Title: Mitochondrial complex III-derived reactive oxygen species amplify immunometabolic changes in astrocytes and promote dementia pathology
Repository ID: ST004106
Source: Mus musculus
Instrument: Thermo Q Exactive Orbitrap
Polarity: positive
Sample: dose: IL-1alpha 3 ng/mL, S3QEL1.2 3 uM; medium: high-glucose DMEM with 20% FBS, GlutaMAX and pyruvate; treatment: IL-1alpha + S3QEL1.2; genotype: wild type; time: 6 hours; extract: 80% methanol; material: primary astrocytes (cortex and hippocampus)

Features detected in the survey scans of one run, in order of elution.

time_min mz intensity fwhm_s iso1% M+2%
2.04 269.099 9.4e4 17 - -
2.04 725.557 8.1e4 23 - -
2.04 787.664 7.0e4 26 - -
2.04 313.237 5.9e4 13 - -
2.04 197.153 4.9e4 10 - -
2.04 551.126 4.8e4 13 - -
2.04 363.220 4.8e4 7 - -
2.06 428.374 4.2e5 25 32 -
2.06 288.253 2.3e5 19 - -
2.06 509.379 1.4e5 22 - -
2.06 207.159 1.1e5 13 - -
2.06 170.129 1.0e5 34 - -
2.06 332.069 7.4e4 8 - -
2.06 295.226 7.1e4 19 - -
2.06 530.287 7.0e4 18 - -
2.06 237.196 5.6e4 77 - -
2.06 474.357 5.5e4 19 - -
2.06 181.162 5.4e4 74 - -
2.06 194.084 5.0e4 64 - -
2.06 288.199 4.9e4 11 - -
2.06 740.463 4.8e4 16 - -
2.06 211.133 4.6e4 7 - -
2.06 798.537 4.1e4 14 - -
2.08 572.371 3.5e5 22 36 -
2.08 550.386 1.9e5 22 30 -
2.08 571.358 1.3e5 23 - -
2.08 330.263 1.1e5 16 - -
2.08 357.235 8.1e4 14 - -
2.08 89.060 7.8e4 47 - -
2.08 285.094 7.7e4 16 - -
2.08 218.154 7.1e4 11 - -
2.08 230.211 5.1e4 8 - -
2.10 506.360 2.6e5 21 36 -
2.10 450.358 1.1e5 23 - -
2.10 359.164 6.4e4 11 - -
2.10 574.385 4.9e4 18 - -
2.10 440.373 4.3e4 17 - -
2.10 273.168 4.2e4 7 - -
2.10 180.102 4.0e4 8 - -
2.12 608.384 4.2e5 17 35 -
2.12 652.411 2.9e5 16 26 -
2.12 526.377 2.3e5 22 - -
2.12 494.360 1.9e5 27 33 -
2.12 550.122 1.4e5 18 - -
2.12 696.437 1.3e5 17 - -
2.12 123.080 7.6e4 22 - -
2.12 143.118 7.3e4 17 - -
2.12 185.115 6.5e4 8 - -
2.12 536.407 6.0e4 17 - -
2.12 552.119 5.8e4 19 - -
2.12 172.133 3.9e4 10 - -
2.14 508.376 4.1e5 24 - -
2.14 570.355 3.8e5 23 - -
2.14 568.339 2.9e5 23 35 -
2.14 412.341 1.5e5 22 28 -
2.14 425.345 1.1e5 17 - -
2.14 548.371 7.5e4 27 - -
2.14 84.057 5.8e4 72 - -
2.14 531.327 5.8e4 25 - -
2.14 532.338 4.8e4 23 - -
2.16 446.326 1.6e5 21 28 -
2.16 414.357 1.2e5 21 - -
2.16 467.332 8.0e4 23 - -
2.16 318.300 6.7e4 21 - -
2.16 204.138 3.5e4 7 - -
2.16 538.423 3.4e4 11 - -
2.18 332.331 4.0e5 27 32 -
2.18 547.358 2.5e5 22 - -
2.18 216.196 1.6e5 11 - -
2.18 511.359 1.1e5 22 - -
2.18 422.326 1.1e5 21 - -
2.18 436.355 7.4e4 26 - -
2.18 552.402 6.5e4 21 - -
2.18 311.185 5.9e4 12 - -
2.18 510.391 3.9e4 20 - -
2.18 237.169 3.9e4 6 - -
2.20 424.341 3.7e5 22 - -
2.20 538.386 7.6e4 22 - -
2.20 258.279 7.5e4 18 - -
2.20 297.242 7.0e4 34 - -
2.20 257.222 6.1e4 12 - -
2.20 193.002 5.6e4 35 - -
2.20 267.195 5.4e4 13 - -
2.20 329.316 4.7e4 15 - -
2.20 279.231 3.9e4 15 - -
2.20 167.081 3.6e4 62 - -
2.22 508.339 3.3e5 20 27 -
2.22 466.329 3.0e5 25 - -
2.22 434.339 1.9e5 22 30 -
2.22 530.323 1.5e5 22 - -
2.22 566.321 1.0e5 22 39 -
2.22 501.335 6.5e4 16 - -
2.22 302.232 6.4e4 13 - -
2.22 259.190 4.8e4 59 - -
2.22 285.205 4.8e4 11 - -
2.22 315.253 4.7e4 10 - -
2.22 527.380 4.2e4 11 - -
2.22 580.408 4.0e4 20 - -
2.22 337.235 3.5e4 15 - -
2.24 396.310 2.3e5 20 - -
2.24 386.326 1.9e5 22 - -
2.24 246.152 1.6e5 12 - -
2.24 534.295 1.4e5 20 29 -
2.24 528.309 1.1e5 24 37 -
2.24 536.371 8.5e4 21 - -
2.24 542.322 7.3e4 23 - -
2.24 452.313 6.8e4 19 - -
2.24 753.447 6.4e4 20 - -
2.24 560.311 6.3e4 20 - -
2.24 496.370 4.1e4 11 - -
2.26 443.118 4.7e5 22 24 37
2.26 510.355 4.4e5 21 - -
2.26 274.273 3.4e5 21 17 -
2.26 193.143 3.3e5 10 - -
2.26 464.313 2.2e5 24 32 -
2.26 482.360 2.0e5 22 30 -
2.26 554.392 1.2e5 17 - -
2.26 210.170 9.3e4 10 - -
2.26 527.296 6.0e4 20 - -
2.26 169.133 5.8e4 35 - -
2.26 116.107 5.2e4 21 - -
2.26 342.227 4.2e4 12 - -
2.26 372.274 4.0e4 12 - -
2.26 562.326 3.7e4 11 - -
2.28 394.295 3.6e5 20 30 -
2.28 369.078 2.5e5 11 23 -
2.28 230.247 1.8e5 17 16 -
2.28 444.368 7.5e4 21 - -
2.28 147.076 6.8e4 75 - -
2.28 478.329 5.5e4 18 - -
2.28 179.064 3.4e4 10 - -
2.30 502.292 4.6e5 21 28 -
2.30 516.305 1.3e5 19 - -
2.30 218.128 1.1e5 14 - -
2.30 298.274 8.0e4 25 - -
2.30 148.097 6.3e4 70 - -
2.30 268.096 4.5e4 10 - -
2.30 446.119 4.4e4 19 - -
2.30 237.874 3.8e4 23 - -
2.30 141.066 3.8e4 59 - -
2.30 634.374 3.5e4 9 - -
2.30 156.138 3.3e4 34 - -
2.30 582.423 3.2e4 17 - -
2.32 480.308 2.9e5 23 28 -
2.32 438.297 2.7e5 23 - -
2.32 526.292 1.9e5 22 - -
2.32 469.311 1.4e5 20 - -
2.32 464.336 7.0e4 20 - -
2.32 290.268 6.5e4 18 - -
2.32 397.314 6.0e4 20 - -
2.32 462.303 5.3e4 27 - -
2.32 496.309 5.1e4 20 - -
2.32 524.274 4.8e4 19 - -
2.32 135.101 4.3e4 16 - -
2.32 241.227 3.2e4 54 - -
2.34 300.289 3.8e5 26 23 -
2.34 442.352 2.9e5 23 27 -
2.34 304.299 2.9e5 29 - -
2.34 368.279 1.2e5 19 33 -
2.34 284.331 8.8e4 30 - -
2.34 384.310 6.8e4 22 - -
2.34 327.200 6.7e4 9 - -
2.34 491.360 6.1e4 20 - -
2.34 358.295 5.3e4 19 - -
2.34 269.211 5.2e4 14 - -
2.34 466.352 5.1e4 19 - -
2.34 387.329 4.3e4 20 - -
2.34 455.296 4.2e4 24 - -
2.34 424.281 3.1e4 19 - -
2.36 282.279 1.2e5 26 - -
2.36 504.307 5.5e4 22 - -
2.36 287.221 4.4e4 11 - -
2.36 439.324 4.1e4 16 - -
2.38 301.284 1.0e5 18 - -
2.38 439.301 6.2e4 20 - -
2.38 90.091 4.9e4 29 - -
2.38 262.237 3.5e4 11 - -
2.40 300.201 3.8e5 11 13 -
2.40 283.175 1.3e5 11 - -
2.40 246.242 1.1e5 19 - -
2.40 205.097 8.3e4 13 - -
2.40 305.303 6.1e4 27 - -
2.40 454.328 5.0e4 26 - -
2.40 490.290 4.5e4 18 - -
2.40 574.315 3.8e4 23 - -
2.40 590.312 3.2e4 15 - -
2.42 416.336 1.9e5 24 28 -
2.42 438.320 9.6e4 21 - -
2.42 204.113 6.3e4 11 - -
2.42 328.175 6.0e4 15 - -
2.42 343.295 5.8e4 15 - -
2.42 179.128 4.9e4 14 - -
2.42 585.269 4.3e4 19 - -
2.42 791.564 3.2e4 30 - -
2.45 344.279 2.2e5 19 22 -
2.45 454.292 1.7e5 27 - -
2.45 279.091 8.0e4 11 - -
2.45 272.258 5.8e4 55 - -
2.45 209.138 5.3e4 9 - -
2.45 440.337 4.7e4 18 - -
2.47 606.342 6.1e4 17 - -
2.49 414.321 2.1e5 22 30 -
2.49 88.076 1.0e5 19 - -
2.49 342.263 8.8e4 19 - -
2.49 452.277 3.8e4 21 - -
2.49 186.112 3.2e4 13 - -
2.51 272.131 2.3e5 14 16 -
2.51 108.068 6.7e4 81 - -
2.53 261.130 5.7e4 8 - -
2.53 117.066 3.7e4 56 - -
2.55 100.076 3.8e5 14 6 -
2.55 100.112 7.5e4 34 - -
2.55 412.305 4.8e4 18 - -
2.55 192.159 4.2e4 13 - -
2.55 272.222 3.2e4 13 - -
2.57 331.204 3.9e5 14 18 -
2.60 526.313 6.4e4 26 - -
2.60 144.048 3.3e4 8 - -
2.62 353.186 5.2e4 13 - -
2.62 100.039 5.2e4 58 - -
2.62 199.119 4.2e4 63 - -
2.64 517.330 3.8e5 20 22 -
2.64 155.118 7.2e4 30 - -
2.64 174.149 5.6e4 16 - -
2.64 544.267 5.3e4 17 - -
2.64 232.108 3.6e4 10 - -
2.66 212.149 2.3e5 9 - -
2.66 388.305 1.6e5 20 25 -
2.66 464.282 1.4e5 21 39 -
2.66 482.293 8.4e4 20 35 -
2.66 204.105 8.2e4 12 - -
2.66 316.248 7.9e4 17 - -
2.66 348.326 6.4e4 27 - -
2.66 302.305 5.9e4 30 - -
2.66 185.128 4.7e4 12 - -
2.66 305.127 4.3e4 10 - -
2.66 281.295 4.2e4 26 - -
2.66 274.012 3.9e4 7 - -
2.68 217.104 1.4e5 10 - -
2.68 522.286 9.3e4 20 29 -
2.68 524.298 7.8e4 29 - -
2.68 232.985 3.4e4 9 - -
2.70 386.289 2.2e5 20 25 -
2.70 500.303 1.4e5 21 34 -
2.70 152.070 4.1e4 48 - -
2.70 218.211 4.1e4 17 - -
2.70 253.175 3.9e4 8 - -
2.70 152.082 3.3e4 16 - -
2.70 124.076 3.2e4 36 - -
2.73 144.102 3.6e4 25 - -
2.75 384.274 7.4e4 17 - -
2.75 172.097 7.2e4 13 - -
2.75 138.091 6.1e4 17 - -
2.75 239.079 5.6e4 9 - -
2.75 222.052 3.5e4 9 - -
2.77 104.107 8.0e4 48 - -
2.77 317.189 5.0e4 12 - -
2.77 198.052 4.9e4 9 - -
2.79 190.144 9.1e4 11 - -
2.79 314.232 5.2e4 13 - -
2.81 353.047 1.7e5 11 22 -
2.86 134.081 3.5e4 9 - -
2.86 86.024 3.1e4 47 - -
2.88 267.145 1.0e5 11 - -
2.90 302.243 4.3e5 7 17 -
2.90 168.123 3.5e5 7 - -
2.90 320.294 2.7e5 23 24 -
2.90 360.274 2.1e5 11 20 -
2.90 173.078 2.0e5 7 - -
2.90 358.258 1.3e5 9 - -
2.90 198.185 7.1e4 5 - -
2.90 282.146 6.9e4 5 - -
2.90 180.174 6.3e4 5 - -
2.90 300.216 4.4e4 8 - -
2.90 133.086 3.7e4 5 - -
2.93 288.216 2.6e5 7 17 -
2.93 231.124 7.0e4 32 - -
2.93 190.089 6.6e4 5 - -
2.93 169.133 6.0e4 8 - -
2.95 450.321 2.8e5 11 30 -
2.95 432.310 2.0e5 9 24 -
2.95 467.347 1.4e5 12 31 -
2.95 286.201 1.2e5 8 - -
2.95 472.303 1.1e5 13 25 -
2.95 414.299 9.5e4 12 31 -
2.95 159.076 5.6e4 67 - -
2.95 571.213 5.5e4 18 - -
2.95 127.086 3.7e4 49 - -
2.95 131.081 3.4e4 53 - -
2.97 332.243 2.2e5 11 21 -
2.97 248.169 1.7e5 11 - -
2.97 230.175 1.2e5 8 - -
2.97 274.201 1.0e5 13 18 -
2.97 212.164 7.9e4 11 - -
2.97 252.157 3.9e4 9 - -
2.97 288.227 3.6e4 8 - -
2.97 494.285 3.6e4 13 - -
2.97 213.113 3.4e4 52 - -
2.97 261.120 3.3e4 46 - -
2.99 74.060 2.7e5 26 - -
2.99 183.061 8.1e4 44 - -
2.99 330.227 4.4e4 12 - -
2.99 207.078 4.3e4 48 - -
2.99 146.019 3.6e4 49 - -
3.01 129.102 1.3e5 34 - -
3.01 142.948 7.8e4 97 - -
3.01 533.325 5.6e4 27 32 -
3.01 166.054 4.2e4 26 - -
3.04 98.071 3.1e5 53 5 -
3.04 206.027 5.3e4 13 - -
3.04 183.974 4.1e4 33 - -
3.12 202.107 3.6e4 29 - -
3.14 79.029 1.8e5 5 - -
3.14 164.930 7.5e4 77 - -
3.17 226.939 5.9e4 14 - -
3.17 118.082 3.1e4 42 - -
3.17 124.052 3.1e4 5 - -
3.19 81.025 3.8e5 8 - -
3.19 184.060 1.4e5 27 - -
3.21 185.023 3.7e4 12 - -
3.21 124.964 3.6e4 13 - -
3.21 76.039 3.4e4 65 - -
3.23 239.025 7.1e4 11 18 -
3.23 101.003 5.9e4 23 - -
3.23 114.066 5.0e4 5 - -
3.23 112.076 4.2e4 6 - -
3.23 164.143 4.1e4 66 - -
3.23 83.016 3.9e4 17 - -
3.23 393.297 3.7e4 41 - -
3.23 144.138 3.5e4 51 - -
3.23 129.066 3.2e4 8 - -
3.25 202.038 2.7e5 24 14 14
3.25 120.043 5.6e4 18 - -
3.25 89.071 3.7e4 9 - -
3.25 241.203 3.3e4 10 - -
3.27 107.967 7.2e4 93 - -
3.27 158.034 4.2e4 15 - -
3.27 162.055 3.4e4 5 - -
3.27 770.563 3.4e4 6 - -
3.27 550.628 3.1e4 10 - -
3.29 96.048 3.6e5 22 - -
3.29 243.064 7.8e4 26 - -
3.29 121.047 6.5e4 23 - -
3.29 82.945 4.8e4 63 - -
3.31 133.063 3.5e4 9 - -
3.31 112.039 3.4e4 15 - -
3.31 142.029 3.3e4 15 - -
3.31 121.045 3.2e4 24 - -
3.34 123.050 1.8e5 14 - -
3.34 747.571 3.3e4 6 - -
3.36 123.051 1.5e5 16 - -
3.36 79.013 1.1e5 8 - -
3.36 79.003 9.0e4 19 - -
3.36 117.102 4.2e4 8 - -
3.38 123.050 2.3e5 16 - -
3.38 123.059 2.1e5 18 12 -
3.38 790.559 4.8e4 5 - -
3.38 807.570 3.3e4 16 - -
3.40 79.041 8.1e4 21 - -
3.40 79.006 3.9e4 22 - -
3.40 776.557 3.3e4 9 - -
3.42 230.247 8.5e4 43 - -
3.42 120.043 3.7e4 18 - -
3.42 795.571 3.1e4 8 - -
3.44 79.028 2.2e5 12 - -
3.44 164.082 1.4e5 19 9 -
3.44 94.032 1.4e5 50 - -
3.44 119.060 7.3e4 21 - -
3.44 96.064 4.4e4 132 - -
3.46 79.031 7.5e4 22 - -
3.46 123.063 3.8e4 8 - -
3.49 114.055 5.9e4 228 - -
3.51 718.537 4.6e4 73 - -
3.51 118.082 3.1e4 25 - -
3.55 98.071 3.0e5 37 - -
3.55 336.289 6.3e4 46 - -
3.55 203.183 5.7e4 30 - -
3.55 764.521 4.1e4 104 - -
3.57 167.092 3.2e5 9 - -
3.57 123.051 1.1e5 8 - -
3.57 79.041 3.7e4 9 - -
3.62 261.189 5.3e4 43 - -
3.66 79.029 1.8e5 16 - -
3.68 150.058 7.6e4 21 - -
3.68 144.927 7.0e4 62 - -
3.70 167.092 4.5e5 8 9 -
3.73 260.185 3.4e5 45 - -
3.75 125.090 5.8e4 194 - -
3.86 83.059 7.2e4 8 - -
3.93 152.070 1.9e5 7 - -
3.93 188.091 6.1e4 24 - -
3.93 258.170 5.3e4 42 - -
3.93 96.922 3.4e4 51 - -
3.95 79.029 2.1e5 19 - -
3.95 126.066 1.1e5 25 - -
3.95 240.144 6.9e4 42 - -
3.95 131.081 3.2e4 226 - -
3.97 245.099 2.7e5 42 10 -
3.97 302.196 1.3e5 56 19 -
3.97 148.993 3.8e4 49 - -
